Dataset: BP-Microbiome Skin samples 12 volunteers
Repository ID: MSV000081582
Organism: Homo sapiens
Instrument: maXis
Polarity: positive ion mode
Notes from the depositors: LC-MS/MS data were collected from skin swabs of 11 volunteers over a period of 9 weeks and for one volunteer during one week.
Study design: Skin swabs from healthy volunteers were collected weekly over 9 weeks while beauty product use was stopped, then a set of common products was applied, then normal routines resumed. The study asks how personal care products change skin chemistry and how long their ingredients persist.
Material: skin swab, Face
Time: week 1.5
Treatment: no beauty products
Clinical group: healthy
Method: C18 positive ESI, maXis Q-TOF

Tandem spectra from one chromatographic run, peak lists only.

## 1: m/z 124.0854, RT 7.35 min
vs above 50% of base peak: [124.087]
s 15-50%: [82.028; 109.035]

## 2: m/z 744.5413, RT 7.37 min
vs above 50% of base peak: [269.246; 744.545]
s 15-50%: [133.085; 270.251]
m 4-15%: [89.065; 155.101; 311.291; 493.713; 709.986; 727.517]

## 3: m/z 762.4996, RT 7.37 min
vs above 50% of base peak: [762.503]
s 15-50%: [177.114; 203.131; 311.288; 421.358; 441.238; 538.342; 741.534; 759.487; 760.567]

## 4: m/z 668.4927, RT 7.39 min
vs above 50% of base peak: [281.246; 668.494]
s 15-50%: [282.250]
m 4-15%: [133.085; 177.111; 219.210; 325.272; 651.465; 652.476]
w below 4%: [121.103]

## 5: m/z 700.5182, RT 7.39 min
vs above 50% of base peak: [269.247; 700.521]
s 15-50%: [133.086; 270.250]
m 4-15%: [95.087; 177.109; 219.078; 241.211; 489.319; 683.497]

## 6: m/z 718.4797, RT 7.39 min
vs above 50% of base peak: [311.291; 716.546; 718.482]
s 15-50%: [117.091; 146.089; 190.167; 309.243; 411.254; 465.325; 715.528]

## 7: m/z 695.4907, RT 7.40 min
vs above 50% of base peak: [125.097; 133.092; 187.090; 195.128; 269.254; 281.249; 282.249; 311.288; 437.233; 574.755]

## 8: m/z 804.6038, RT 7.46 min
vs above 50% of base peak: [329.200; 804.598]
s 15-50%: [89.059; 133.089; 168.107; 205.168; 293.181; 311.295; 519.389; 745.546]

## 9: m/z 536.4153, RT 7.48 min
vs above 50% of base peak: [281.246]
s 15-50%: [107.082; 122.100; 130.093; 241.211; 282.254; 329.195; 519.385; 533.350; 536.419]

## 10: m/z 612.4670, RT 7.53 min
vs above 50% of base peak: [269.247]
s 15-50%: [270.249; 595.446; 612.466]
m 4-15%: [133.084; 463.359; 596.448]
w below 4%: [89.069; 177.115; 401.330]

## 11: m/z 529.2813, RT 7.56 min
vs above 50% of base peak: [529.274]
s 15-50%: [117.087; 134.091; 239.131; 239.153; 256.950; 350.288; 355.239; 384.169; 463.367]

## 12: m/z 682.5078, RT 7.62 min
vs above 50% of base peak: [295.264; 682.504]
s 15-50%: [89.062; 151.114; 296.256; 427.353; 600.477; 603.459; 604.458; 680.458]

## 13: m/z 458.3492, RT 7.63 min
vs above 50% of base peak: [458.354]
m 4-15%: [177.019; 265.253; 280.176; 280.892; 287.167; 338.863; 339.328; 413.236; 438.392]

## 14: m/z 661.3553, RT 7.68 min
vs above 50% of base peak: [661.356]
s 15-50%: [133.089; 228.180; 541.404]
m 4-15%: [321.892; 365.252; 409.362; 517.985; 542.403; 542.502]

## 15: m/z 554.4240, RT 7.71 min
vs above 50% of base peak: [554.424]
s 15-50%: [133.090; 177.106; 185.952; 216.142; 296.267; 332.337; 359.271; 534.154; 534.417]

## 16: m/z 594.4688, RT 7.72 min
vs above 50% of base peak: [295.262]
s 15-50%: [217.190; 239.780; 295.319; 296.264; 324.083; 577.426; 577.444; 577.456; 577.480]

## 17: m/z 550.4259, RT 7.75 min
vs above 50% of base peak: [295.256]
s 15-50%: [121.100; 133.092; 171.104; 249.971; 252.141; 380.930; 405.786; 512.386; 548.610]

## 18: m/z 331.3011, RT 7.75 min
vs above 50% of base peak: [149.062; 285.239; 331.302]
s 15-50%: [99.047; 128.036; 183.135; 195.131; 251.176; 285.827; 313.294]

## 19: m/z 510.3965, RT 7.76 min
vs above 50% of base peak: [510.397]
s 15-50%: [133.085; 167.111; 253.146; 254.131; 255.228; 297.259; 493.415; 497.360; 508.576]

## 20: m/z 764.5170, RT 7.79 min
vs above 50% of base peak: [764.519]
s 15-50%: [760.562]
m 4-15%: [175.093; 283.266; 284.273; 285.266; 458.778; 464.253; 648.381; 761.567]

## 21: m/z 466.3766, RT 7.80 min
vs above 50% of base peak: [113.133; 125.059; 133.083; 200.952; 267.152; 309.275; 421.346; 466.374]
s 15-50%: [316.826; 422.347]

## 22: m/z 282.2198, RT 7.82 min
vs above 50% of base peak: [282.220]
m 4-15%: [134.095; 157.071; 210.117; 211.138; 222.217]
w below 4%: [158.139; 237.116]

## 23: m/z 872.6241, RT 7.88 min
vs above 50% of base peak: [309.277; 872.624]
s 15-50%: [89.062; 133.083; 155.144; 265.272; 303.145; 312.296; 336.303; 869.698]

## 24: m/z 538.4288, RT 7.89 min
vs above 50% of base peak: [283.262]
s 15-50%: [284.267; 521.398]
m 4-15%: [133.086; 522.406; 538.428]
w below 4%: [257.169; 284.190; 284.320; 535.343]

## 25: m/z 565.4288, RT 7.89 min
vs above 50% of base peak: [283.260]
s 15-50%: [164.099; 177.111; 271.136; 283.295; 284.248; 285.270; 365.135; 548.580; 565.428]

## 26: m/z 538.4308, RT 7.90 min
vs above 50% of base peak: [283.263]
s 15-50%: [284.266; 521.405; 538.430]
m 4-15%: [89.057; 133.086; 522.407]
w below 4%: [415.335; 523.404; 536.609]

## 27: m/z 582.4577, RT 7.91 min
vs above 50% of base peak: [283.264]
s 15-50%: [127.073; 177.109; 283.300; 284.266; 301.209; 458.775; 569.522; 579.427; 582.461]

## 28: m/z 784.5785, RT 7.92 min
vs above 50% of base peak: [309.278; 784.572]
s 15-50%: [133.087; 310.282]
m 4-15%: [89.058; 102.063; 177.112; 281.238; 312.300; 767.544]

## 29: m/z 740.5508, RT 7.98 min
vs above 50% of base peak: [309.278; 740.555]
s 15-50%: [118.094; 133.088; 241.212; 723.520; 740.561]
m 4-15%: [111.118; 155.092; 437.848]

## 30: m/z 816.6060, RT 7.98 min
vs above 50% of base peak: [297.280; 816.595]
s 15-50%: [89.054; 247.104; 346.137; 384.255; 531.699; 619.176; 692.520; 796.338]

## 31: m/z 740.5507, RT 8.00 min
vs above 50% of base peak: [309.283; 740.556]
s 15-50%: [124.078; 133.110; 146.084; 165.161; 272.263; 279.205; 284.280; 311.287]

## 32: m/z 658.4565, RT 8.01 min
vs above 50% of base peak: [133.089; 143.105; 177.109; 237.208; 296.174; 324.219; 347.188; 367.101; 656.481; 656.553]

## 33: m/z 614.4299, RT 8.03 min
vs above 50% of base peak: [165.094; 190.924; 207.094; 217.102; 265.243; 337.686; 393.191; 595.559; 612.490; 614.437]

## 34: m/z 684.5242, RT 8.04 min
vs above 50% of base peak: [297.279; 684.531]
s 15-50%: [269.250; 298.279; 667.504; 668.492]
m 4-15%: [163.075; 260.066; 266.154; 299.178]

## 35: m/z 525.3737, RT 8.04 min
vs above 50% of base peak: [525.376]
s 15-50%: [523.603]
m 4-15%: [220.965; 235.957; 315.275; 328.233; 465.317; 479.421; 522.591; 523.359]

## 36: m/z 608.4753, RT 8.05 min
vs above 50% of base peak: [133.081; 309.278; 608.470]
s 15-50%: [95.089; 184.886; 190.014; 229.079; 295.186; 310.284; 606.391]

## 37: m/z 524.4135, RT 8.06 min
vs above 50% of base peak: [522.596]
s 15-50%: [99.083; 99.122; 133.084; 147.121; 227.080; 317.893; 395.216; 454.954; 524.417]

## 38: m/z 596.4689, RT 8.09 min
vs above 50% of base peak: [297.276]
s 15-50%: [298.282; 596.466]
m 4-15%: [132.991; 133.086; 158.962; 241.152; 300.142; 576.300; 579.439]

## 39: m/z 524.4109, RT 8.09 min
vs above 50% of base peak: [522.598]
s 15-50%: [165.025; 184.899; 271.319; 298.341; 349.206; 521.553]
m 4-15%: [89.056; 196.121; 507.441]

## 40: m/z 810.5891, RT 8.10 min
vs above 50% of base peak: [335.295]
s 15-50%: [89.062; 133.087; 174.140; 223.101; 229.142; 242.853; 357.720; 417.881; 791.017]

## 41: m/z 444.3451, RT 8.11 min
vs above 50% of base peak: [444.347]
s 15-50%: [442.364]
m 4-15%: [93.055; 93.072; 95.089; 98.094; 149.131; 161.134; 233.177; 358.319]

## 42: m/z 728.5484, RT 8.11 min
vs above 50% of base peak: [297.276]
s 15-50%: [298.280; 728.551]
m 4-15%: [133.087; 233.180; 311.285; 312.356; 368.878; 562.373; 726.465]

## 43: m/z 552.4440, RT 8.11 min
vs above 50% of base peak: [297.281]
s 15-50%: [232.131; 298.283; 327.200; 484.695; 536.444; 550.616; 550.675]
m 4-15%: [495.386; 550.398]

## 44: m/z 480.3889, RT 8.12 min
vs above 50% of base peak: [99.118; 101.059; 235.222; 411.303; 435.362; 472.406]
s 15-50%: [217.126; 239.156; 435.658; 447.425]

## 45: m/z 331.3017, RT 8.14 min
vs above 50% of base peak: [124.089; 131.093; 149.053; 162.096; 226.107; 313.285; 331.304]
s 15-50%: [117.074; 143.091; 147.078]

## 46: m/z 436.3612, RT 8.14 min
vs above 50% of base peak: [205.109; 223.122; 391.350; 393.344]
s 15-50%: [132.989; 133.082; 179.094; 195.142; 372.204; 419.352]

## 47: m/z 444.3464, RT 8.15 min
vs above 50% of base peak: [444.346]
s 15-50%: [111.083; 374.117; 425.293]
m 4-15%: [109.097; 114.093; 251.217; 373.313; 442.322; 442.337]

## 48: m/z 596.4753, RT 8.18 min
vs above 50% of base peak: [297.276]
s 15-50%: [109.099; 282.052; 294.817; 298.278; 321.875; 579.437; 580.445]
m 4-15%: [127.075; 449.336]

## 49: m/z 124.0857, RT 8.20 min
vs above 50% of base peak: [124.085]
s 15-50%: [107.946]

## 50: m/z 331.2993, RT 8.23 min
vs above 50% of base peak: [105.033; 149.125; 167.098; 189.110; 216.915; 234.877; 249.167; 313.151; 313.270; 313.342]

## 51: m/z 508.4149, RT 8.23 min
vs above 50% of base peak: [297.284]
s 15-50%: [164.928; 166.089; 253.194; 258.012; 272.125; 298.287; 381.334; 444.810; 485.195]

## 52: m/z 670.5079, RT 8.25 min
vs above 50% of base peak: [670.510]
s 15-50%: [101.059; 121.109; 133.087; 203.942; 205.110; 221.110; 283.257; 360.240; 667.909]

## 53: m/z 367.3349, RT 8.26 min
vs above 50% of base peak: [256.294; 365.126; 367.332]
s 15-50%: [93.032; 123.115; 177.130; 187.155; 212.922; 216.932; 300.711]

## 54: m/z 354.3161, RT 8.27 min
vs above 50% of base peak: [90.978; 95.015; 117.069; 118.072; 129.073; 216.927; 243.222; 313.291; 332.305; 354.313]

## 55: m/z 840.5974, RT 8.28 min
vs above 50% of base peak: [283.260; 840.595]
s 15-50%: [94.037; 125.099; 215.125; 219.099; 284.257; 424.777; 729.105; 744.505]

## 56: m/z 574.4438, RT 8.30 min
vs above 50% of base peak: [574.445]
s 15-50%: [75.912; 184.132; 193.054; 206.200; 210.089; 258.169; 367.292; 402.354; 403.343]

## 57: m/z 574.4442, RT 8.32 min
vs above 50% of base peak: [323.314; 509.407; 574.444]
s 15-50%: [111.079; 175.154; 184.127; 262.866; 408.731; 438.339; 572.612]

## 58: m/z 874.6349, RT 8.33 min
vs above 50% of base peak: [311.296]
s 15-50%: [133.086; 162.907; 166.087; 177.143; 270.743; 311.329; 312.296; 472.665; 874.635]

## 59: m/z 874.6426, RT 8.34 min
vs above 50% of base peak: [311.293]
s 15-50%: [99.079; 171.144; 216.936; 254.880; 350.821; 424.839; 736.758; 747.415; 874.641]

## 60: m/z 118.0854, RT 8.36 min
vs above 50% of base peak: [118.085]
m 4-15%: [118.129; 118.410]

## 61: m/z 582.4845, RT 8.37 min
vs above 50% of base peak: [88.033; 110.110; 142.099; 165.097; 219.152; 227.182; 247.986; 384.360; 444.856; 455.239]

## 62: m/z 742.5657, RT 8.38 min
vs above 50% of base peak: [311.292]
s 15-50%: [103.070; 166.133; 312.302; 329.207; 355.277; 499.811; 505.194; 725.555; 742.555]

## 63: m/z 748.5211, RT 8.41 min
vs above 50% of base peak: [113.059; 213.116; 216.929; 303.859; 347.896; 389.188; 434.165; 444.868; 740.024; 745.448]

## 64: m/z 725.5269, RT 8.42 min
vs above 50% of base peak: [89.058; 299.151; 378.296; 397.198; 411.379; 722.997]
s 15-50%: [209.150; 480.804; 486.715; 614.766]

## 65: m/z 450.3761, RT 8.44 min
vs above 50% of base peak: [90.974; 133.083; 149.062; 150.065; 195.121; 251.050; 267.230; 384.028; 405.358]
s 15-50%: [367.238]

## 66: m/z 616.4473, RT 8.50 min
vs above 50% of base peak: [329.235; 357.773; 597.558; 598.569; 616.444]
s 15-50%: [78.019; 113.074; 127.068; 205.091; 455.366]

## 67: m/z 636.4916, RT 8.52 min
vs above 50% of base peak: [133.085; 629.453]
s 15-50%: [89.054; 140.077; 161.113; 239.147; 251.129; 254.134; 433.317; 494.328]

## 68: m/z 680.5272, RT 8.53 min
vs above 50% of base peak: [337.311]
s 15-50%: [151.151; 233.120; 338.304; 339.317; 342.746; 368.840; 632.649; 663.512; 680.525]

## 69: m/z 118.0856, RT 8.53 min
vs above 50% of base peak: [88.009; 118.084]

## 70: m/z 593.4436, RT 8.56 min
vs above 50% of base peak: [89.060; 157.087; 337.313; 338.313; 402.278; 531.154; 584.931; 585.434; 593.446]
s 15-50%: [454.768]

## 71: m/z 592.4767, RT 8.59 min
vs above 50% of base peak: [325.265; 337.308; 577.293]
s 15-50%: [135.007; 233.220; 344.803; 350.113; 381.190; 480.242; 592.473]

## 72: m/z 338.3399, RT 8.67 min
vs above 50% of base peak: [338.336]
s 15-50%: [95.098; 100.074; 110.111; 143.048; 149.130; 167.142; 179.104; 303.298; 322.317]

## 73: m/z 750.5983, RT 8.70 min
vs above 50% of base peak: [413.267; 414.265]
s 15-50%: [154.061; 232.122; 301.135; 303.188; 315.191; 412.962; 413.326; 416.707]

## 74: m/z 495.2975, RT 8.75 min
vs above 50% of base peak: [160.929; 239.144; 282.804; 318.815; 491.283; 495.297]
s 15-50%: [113.072; 158.961; 184.887; 449.387]

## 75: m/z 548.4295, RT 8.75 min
vs above 50% of base peak: [111.060; 115.111; 173.150; 184.883; 243.182; 298.742]
s 15-50%: [269.717; 298.345; 313.847; 545.354]

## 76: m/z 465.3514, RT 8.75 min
vs above 50% of base peak: [90.976; 133.086; 158.968; 463.346]
s 15-50%: [168.004; 239.156; 252.865; 267.154; 317.861; 360.787]

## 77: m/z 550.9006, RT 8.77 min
vs above 50% of base peak: [117.093; 228.279; 235.167; 548.611; 550.900]
s 15-50%: [134.124; 243.169; 269.707; 301.221; 317.847]

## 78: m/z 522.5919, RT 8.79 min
vs above 50% of base peak: [522.596]
s 15-50%: [298.347; 520.571]
m 4-15%: [114.067; 208.912; 226.945; 340.835; 465.428; 474.781; 520.360]

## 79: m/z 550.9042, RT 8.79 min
vs above 50% of base peak: [548.615]
s 15-50%: [115.112; 115.967; 173.151; 272.198; 369.356; 424.736; 436.256; 543.443; 549.102]

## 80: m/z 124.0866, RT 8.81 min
vs above 50% of base peak: [124.086]
s 15-50%: [115.046]

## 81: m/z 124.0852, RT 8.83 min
vs above 50% of base peak: [124.086]
s 15-50%: [83.061; 84.055]
m 4-15%: [113.959]

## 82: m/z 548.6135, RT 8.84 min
vs above 50% of base peak: [296.235; 548.617]
s 15-50%: [117.063; 206.891; 209.919; 226.948; 342.779; 365.131; 545.404; 546.394]

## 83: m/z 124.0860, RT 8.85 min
vs above 50% of base peak: [124.085]
s 15-50%: [124.036]
m 4-15%: [123.094; 124.003]

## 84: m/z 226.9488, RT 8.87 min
vs above 50% of base peak: [90.974]
s 15-50%: [91.980; 99.971; 126.965; 158.962; 161.972; 168.050; 169.923; 179.978; 226.952]

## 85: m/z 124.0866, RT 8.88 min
vs above 50% of base peak: [124.085]
s 15-50%: [84.909]
m 4-15%: [106.007]

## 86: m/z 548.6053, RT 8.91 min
vs above 50% of base peak: [214.885; 273.168; 273.212; 313.275; 375.991; 509.972]
s 15-50%: [391.757; 409.973; 483.366; 546.633]

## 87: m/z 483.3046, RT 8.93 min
vs above 50% of base peak: [112.118; 133.087; 176.147; 184.891; 312.250; 413.268; 415.279; 427.271; 451.373; 481.368]

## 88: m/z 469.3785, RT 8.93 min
vs above 50% of base peak: [469.377]
s 15-50%: [95.044; 115.103; 145.100; 151.017; 171.130; 190.899; 297.825; 381.799; 424.714]

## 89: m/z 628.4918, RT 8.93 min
vs above 50% of base peak: [95.083; 107.086; 115.110; 151.148; 158.953; 244.156; 335.275; 364.804; 432.365; 520.866]

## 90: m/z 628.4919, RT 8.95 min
vs above 50% of base peak: [628.486]
s 15-50%: [121.100; 133.080; 175.135; 196.139; 244.151; 325.713; 352.808; 461.363; 626.651]

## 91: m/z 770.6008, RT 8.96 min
vs above 50% of base peak: [339.326]
s 15-50%: [89.062; 158.090; 186.867; 227.008; 262.164; 397.904; 561.087; 714.555; 770.593]

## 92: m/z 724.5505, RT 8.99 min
vs above 50% of base peak: [339.323]
s 15-50%: [143.108; 179.107; 194.204; 253.241; 255.227; 267.235; 314.884; 470.360; 724.552]

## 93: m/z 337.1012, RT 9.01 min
vs above 50% of base peak: [125.035; 337.097]
s 15-50%: [139.117; 162.956; 190.908; 197.110; 208.906; 212.166; 319.291; 335.177]

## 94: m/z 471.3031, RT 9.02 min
vs above 50% of base peak: [471.307]
s 15-50%: [125.061; 143.056; 295.316; 302.824; 312.258; 334.810; 417.775; 469.376; 469.432]

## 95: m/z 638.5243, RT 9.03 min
vs above 50% of base peak: [339.325]
s 15-50%: [177.117; 190.019; 274.189; 284.818; 325.283; 340.337; 368.825; 540.398; 638.517]

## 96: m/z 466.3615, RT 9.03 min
vs above 50% of base peak: [149.058; 283.264]
s 15-50%: [105.031; 134.041; 145.122; 183.230; 188.965; 239.987; 421.356; 433.276]

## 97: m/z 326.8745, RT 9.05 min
vs above 50% of base peak: [90.977; 262.895; 279.903]
s 15-50%: [158.963; 192.866; 199.852; 205.131; 258.888; 325.158; 325.269]

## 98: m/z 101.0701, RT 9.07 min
vs above 50% of base peak: [100.090; 101.070]
s 15-50%: [101.375]

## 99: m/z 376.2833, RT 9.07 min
vs above 50% of base peak: [376.283]
s 15-50%: [151.090; 173.128; 196.135; 197.143; 231.175; 302.893; 319.042; 325.251; 361.289]

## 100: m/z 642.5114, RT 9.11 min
vs above 50% of base peak: [258.170; 642.504]
s 15-50%: [259.171; 471.407]
m 4-15%: [113.133; 154.121; 163.108; 184.141; 205.193; 470.396]

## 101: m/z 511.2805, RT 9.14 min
vs above 50% of base peak: [142.936; 271.317; 470.422; 508.573]
s 15-50%: [199.962; 244.847; 277.186; 340.788; 350.359; 508.614]

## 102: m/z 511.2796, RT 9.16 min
vs above 50% of base peak: [142.938]
s 15-50%: [126.846; 160.951; 162.956; 211.136; 312.216; 359.305; 509.587]
m 4-15%: [381.331; 481.716]

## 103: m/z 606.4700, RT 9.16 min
vs above 50% of base peak: [115.107; 173.148]
s 15-50%: [133.974; 154.039; 212.980; 254.953; 269.724; 270.218; 377.180; 597.950]

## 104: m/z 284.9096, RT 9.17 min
vs above 50% of base peak: [203.148; 216.926; 249.133]
s 15-50%: [228.881; 251.905; 256.886; 261.893; 279.910; 283.102; 283.276]

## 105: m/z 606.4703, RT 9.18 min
vs above 50% of base peak: [115.109; 369.347]
s 15-50%: [173.151; 176.137; 203.176; 236.954; 254.968; 328.262; 330.257; 603.429]

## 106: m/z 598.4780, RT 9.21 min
vs above 50% of base peak: [598.482]
s 15-50%: [129.021; 133.092; 142.091; 148.909; 175.149; 190.900; 226.948; 334.276; 350.279]

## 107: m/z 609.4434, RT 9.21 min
vs above 50% of base peak: [115.110; 173.156; 177.109; 201.150; 299.065; 301.228; 369.252; 413.738; 473.280; 604.284]

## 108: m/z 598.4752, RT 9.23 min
vs above 50% of base peak: [598.480]
s 15-50%: [140.071; 159.111; 161.141; 226.954; 301.080; 367.148; 477.349; 555.152; 596.609]

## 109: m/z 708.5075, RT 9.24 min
vs above 50% of base peak: [158.961; 164.915; 365.838; 440.199; 495.258; 608.399; 663.435]
s 15-50%: [284.814; 496.273; 551.334]

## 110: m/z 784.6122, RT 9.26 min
vs above 50% of base peak: [124.087]
s 15-50%: [158.913; 197.996; 215.147; 243.222; 284.824; 331.254; 466.736; 475.331; 782.957]

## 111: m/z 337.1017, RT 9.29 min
vs above 50% of base peak: [337.105]
s 15-50%: [135.004; 151.102; 168.039; 173.005; 184.888; 190.899; 206.916; 297.173; 303.301]

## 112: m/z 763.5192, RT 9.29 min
vs above 50% of base peak: [84.865; 101.070]
s 15-50%: [123.088; 205.102; 225.178; 353.195; 395.282; 552.759; 591.372; 596.265]

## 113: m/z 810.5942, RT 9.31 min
vs above 50% of base peak: [141.167; 205.199; 214.157; 273.192; 306.888; 475.349; 563.379; 622.593; 667.338; 679.465]

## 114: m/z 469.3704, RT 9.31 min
vs above 50% of base peak: [253.918; 469.374]
s 15-50%: [87.073; 167.064; 284.812; 287.167; 300.855; 302.842; 402.792; 466.350]

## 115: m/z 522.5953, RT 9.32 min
vs above 50% of base peak: [522.595]
s 15-50%: [226.951; 270.314]
m 4-15%: [107.968; 113.133; 190.902; 242.847; 298.339; 381.333; 520.570]

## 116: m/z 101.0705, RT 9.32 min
vs above 50% of base peak: [101.069]
s 15-50%: [99.528]

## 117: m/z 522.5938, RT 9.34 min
vs above 50% of base peak: [522.596]
s 15-50%: [190.899]
m 4-15%: [171.138; 270.313; 296.341; 298.346; 336.883; 388.862; 416.260; 520.574]

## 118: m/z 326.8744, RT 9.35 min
vs above 50% of base peak: [158.963]
s 15-50%: [119.090; 164.910; 191.903; 192.877; 238.882; 241.115; 254.895; 279.899; 282.831]
